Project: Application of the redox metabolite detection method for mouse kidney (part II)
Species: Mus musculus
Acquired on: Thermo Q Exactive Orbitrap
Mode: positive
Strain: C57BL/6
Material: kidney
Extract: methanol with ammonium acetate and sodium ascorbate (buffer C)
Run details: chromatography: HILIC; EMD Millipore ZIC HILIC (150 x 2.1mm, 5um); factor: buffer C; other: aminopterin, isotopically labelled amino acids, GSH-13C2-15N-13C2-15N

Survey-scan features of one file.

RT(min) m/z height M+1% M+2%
6.15 279.159 2.8e5 - -
6.15 793.594 1.8e5 - -
6.17 152.054 6.3e5 - -
6.17 206.066 3.0e5 - -
6.17 369.429 2.4e5 - -
6.17 171.076 1.9e5 - -
6.17 174.128 1.9e5 - -
6.17 103.956 1.3e5 - -
6.19 104.053 3.9e5 - -
6.19 118.226 3.1e5 - -
6.19 118.101 2.4e5 - -
6.19 418.139 1.7e5 - -
6.19 181.097 1.4e5 - -
6.22 218.139 4.3e5 - -
6.22 236.222 2.5e5 - -
6.22 139.112 1.8e5 - -
6.22 232.129 1.4e5 - -
6.22 90.055 1.2e5 - -
6.24 118.096 6.4e5 - -
6.24 277.103 5.2e5 - -
6.24 275.069 3.0e5 - -
6.24 72.081 1.1e5 - -
6.24 89.107 1.0e5 - -
6.24 252.159 9.0e4 - -
6.27 102.055 7.3e5 - -
6.27 172.060 4.7e5 - -
6.27 225.087 2.8e5 - -
6.27 421.335 1.8e5 - -
6.27 158.068 1.7e5 - -
6.27 207.159 1.4e5 - -
6.27 262.165 1.2e5 - -
6.27 813.684 1.2e5 - -
6.29 210.061 6.2e5 - -
6.29 359.145 5.5e5 26 -
6.29 234.145 3.8e5 - -
6.29 161.092 3.6e5 - -
6.29 867.192 2.3e5 - -
6.29 420.198 1.7e5 - -
6.29 704.579 1.7e5 - -
6.29 274.035 1.7e5 - -
6.29 328.011 1.6e5 - -
6.29 342.118 1.6e5 - -
6.29 227.079 1.6e5 - -
6.29 333.334 1.5e5 - -
6.29 330.008 1.4e5 - -
6.29 354.133 1.2e5 - -
6.29 364.100 1.1e5 - -
6.29 169.134 7.0e4 - -
6.29 206.095 6.7e4 - -
6.29 170.970 6.5e4 - -
6.32 387.176 5.0e5 - -
6.32 205.082 2.9e5 - -
6.32 166.086 2.8e5 - -
6.32 347.031 1.7e5 - -
6.32 243.053 1.3e5 - -
6.32 273.253 1.0e5 - -
6.32 177.149 8.5e4 - -
6.32 159.149 8.4e4 - -
6.32 192.168 7.9e4 - -
6.32 808.579 7.7e4 - -
6.32 215.016 6.8e4 - -
6.32 180.159 6.3e4 - -
6.34 201.030 2.5e5 - -
6.34 619.164 1.2e5 - -
6.34 371.315 1.0e5 - -
6.34 174.124 8.1e4 - -
6.34 158.027 7.0e4 - -
6.37 360.202 1.1e5 - -
6.37 318.191 8.2e4 - -
6.37 182.052 7.4e4 - -
6.37 288.144 6.8e4 - -
6.37 145.986 6.7e4 - -
6.39 162.022 6.3e5 - -
6.39 119.086 5.0e5 - -
6.39 286.140 1.6e5 - -
6.39 272.125 1.1e5 - -
6.39 285.200 9.1e4 - -
6.39 294.227 8.7e4 - -
6.39 392.119 8.7e4 - -
6.39 224.076 8.4e4 - -
6.39 114.055 7.1e4 - -
6.39 759.572 6.8e4 - -
6.39 355.074 6.7e4 - -
6.39 252.972 6.3e4 - -
6.42 316.175 3.8e5 20 -
6.42 236.998 3.2e5 - -
6.42 406.209 2.7e5 - -
6.42 176.128 2.2e5 - -
6.42 361.041 2.0e5 - -
6.42 172.116 1.9e5 - -
6.42 147.076 1.5e5 - -
6.42 146.081 1.4e5 - -
6.42 162.112 1.3e5 - -
6.42 464.374 1.3e5 - -
6.42 319.136 1.1e5 - -
6.42 340.394 9.6e4 - -
6.42 223.012 8.9e4 - -
6.42 810.600 7.8e4 - -
6.42 143.082 7.1e4 - -
6.42 408.273 6.2e4 - -
6.42 315.166 6.2e4 - -
6.42 189.123 5.9e4 - -
6.42 160.043 5.7e4 - -
6.44 222.043 2.5e5 - -
6.44 403.233 1.1e5 - -
6.44 203.139 9.1e4 - -
6.44 193.143 9.0e4 - -
6.44 164.092 8.6e4 - -
6.44 116.017 6.4e4 - -
6.44 256.093 6.3e4 - -
6.47 424.201 8.0e4 - -
6.47 232.118 6.0e4 - -
6.47 139.018 5.5e4 - -
6.49 128.071 8.0e4 - -
6.49 512.160 6.4e4 - -
6.52 436.342 1.8e5 - -
6.52 129.066 1.7e5 - -
6.52 136.043 1.4e5 - -
6.52 445.180 1.3e5 - -
6.52 240.096 1.0e5 - -
6.52 212.104 8.8e4 - -
6.52 313.046 7.1e4 - -
6.52 355.115 6.8e4 - -
6.52 198.113 6.1e4 - -
6.54 119.016 6.1e5 - -
6.54 423.197 4.3e5 - -
6.54 112.051 2.5e5 - -
6.54 407.269 2.0e5 - -
6.54 231.000 1.4e5 - -
6.54 235.913 6.9e4 - -
6.54 214.191 6.6e4 - -
6.54 246.133 6.5e4 - -
6.54 266.075 6.3e4 - -
6.54 348.070 6.1e4 - -
6.54 183.102 5.6e4 - -
6.54 130.061 5.6e4 - -
6.57 267.155 7.3e5 11 -
6.57 244.093 5.9e5 9 -
6.57 415.098 3.0e5 - -
6.57 199.064 1.9e5 - -
6.57 260.053 1.7e5 - -
6.57 201.087 1.6e5 - -
6.57 289.176 1.4e5 - -
6.57 186.112 1.2e5 - -
6.57 466.204 1.1e5 - -
6.57 343.161 1.1e5 - -
6.57 488.185 1.1e5 - -
6.57 572.489 1.0e5 - -
6.57 445.010 9.1e4 - -
6.57 371.129 7.7e4 - -
6.57 178.035 7.7e4 - -
6.57 312.992 7.1e4 - -
6.57 365.078 6.6e4 - -
6.57 210.196 6.6e4 - -
6.57 224.992 6.6e4 - -
6.57 231.043 6.1e4 - -
6.57 430.109 6.0e4 - -
6.57 111.055 5.6e4 - -
6.57 481.153 5.6e4 - -
6.59 186.076 7.1e5 10 -
6.59 508.276 4.9e5 29 -
6.59 159.076 3.3e5 - -
6.59 198.087 1.1e5 - -
6.59 286.996 1.0e5 - -
6.59 342.213 9.7e4 - -
6.59 289.212 9.2e4 - -
6.59 121.966 6.7e4 - -
6.59 310.071 5.9e4 - -
6.62 141.066 2.6e5 - -
6.62 261.054 2.2e5 - -
6.62 275.160 1.4e5 - -
6.62 301.046 1.1e5 - -
6.62 265.014 1.1e5 - -
6.62 423.028 9.8e4 - -
6.62 126.055 9.5e4 - -
6.62 307.059 8.8e4 - -
6.62 325.160 7.6e4 - -
6.62 192.033 7.0e4 - -
6.62 253.082 6.8e4 - -
6.62 243.043 6.6e4 - -
6.64 838.165 1.3e5 - -
6.64 223.101 1.2e5 - -
6.64 238.092 8.3e4 - -
6.67 223.092 9.7e4 - -
6.67 216.080 8.2e4 - -
6.67 160.024 6.8e4 - -
6.67 476.198 6.0e4 - -
6.67 200.017 5.3e4 - -
6.69 284.197 4.5e5 - -
6.69 224.113 4.0e5 - -
6.69 318.166 3.4e5 - -
6.69 322.187 2.0e5 - -
6.69 279.064 1.8e5 - -
6.69 195.061 1.5e5 - -
6.69 247.042 1.4e5 - -
6.69 517.430 1.4e5 - -
6.69 245.161 1.2e5 - -
6.69 256.129 1.1e5 - -
6.69 406.182 9.9e4 - -
6.69 173.092 9.6e4 - -
